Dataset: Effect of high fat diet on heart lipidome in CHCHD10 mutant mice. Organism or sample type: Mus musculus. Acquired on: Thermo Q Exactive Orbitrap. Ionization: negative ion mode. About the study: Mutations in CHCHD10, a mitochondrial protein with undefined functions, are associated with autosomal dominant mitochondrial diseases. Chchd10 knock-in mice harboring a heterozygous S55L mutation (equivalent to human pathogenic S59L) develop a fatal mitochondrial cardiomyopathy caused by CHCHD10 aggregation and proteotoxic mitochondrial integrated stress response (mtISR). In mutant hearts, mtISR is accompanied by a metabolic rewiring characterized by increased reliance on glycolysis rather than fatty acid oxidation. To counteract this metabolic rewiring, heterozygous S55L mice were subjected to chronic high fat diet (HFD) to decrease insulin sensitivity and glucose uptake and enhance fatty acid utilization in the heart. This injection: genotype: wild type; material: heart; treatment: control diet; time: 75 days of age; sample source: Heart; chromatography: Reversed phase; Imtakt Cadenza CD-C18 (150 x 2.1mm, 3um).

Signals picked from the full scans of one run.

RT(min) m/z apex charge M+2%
14.52 473.2821 6.6e4 - -
14.52 816.5173 6.4e4 - -
14.52 1104.4821 5.6e4 - -
14.52 804.5190 4.5e4 - -
14.52 221.1368 4.4e4 - -
14.54 768.4973 2.6e5 1 22
14.54 890.4497 1.2e5 1 -
14.54 1081.4820 1.2e5 1 -
14.54 1003.4932 8.8e4 - -
14.54 964.4541 7.0e4 1 -
14.54 1197.7483 5.4e4 1 -
14.56 845.4704 2.7e5 1 14
14.56 896.4665 2.3e5 1 -
14.56 1271.7475 2.1e5 1 39
14.56 806.5345 1.5e5 1 -
14.56 1087.4952 1.2e5 1 -
14.56 818.4507 1.1e5 1 61
14.56 844.4546 1.1e5 - -
14.56 1035.4832 9.9e4 - -
14.56 823.4896 9.5e4 1 -
14.56 819.5177 9.0e4 - -
14.56 981.5055 8.1e4 - -
14.56 982.4530 8.0e4 - -
14.56 1009.4780 7.9e4 - -
14.56 1590.0518 6.9e4 1 52
14.56 838.5175 6.6e4 - -
14.56 858.4741 6.4e4 1 -
14.56 1521.9913 6.0e4 1 46
14.56 312.1720 5.7e4 - -
14.56 757.5027 5.0e4 - -
14.56 1028.4647 4.7e4 - -
14.56 1261.7195 4.5e4 - -
14.56 981.4469 4.4e4 - -
14.58 916.5327 1.8e5 1 -
14.58 958.4380 7.6e4 - -
14.58 1037.4998 7.1e4 - -
14.58 836.5246 6.4e4 - -
14.58 1103.4702 5.1e4 - -
14.60 924.5766 4.7e5 1 20
14.60 797.5349 2.6e5 1 18
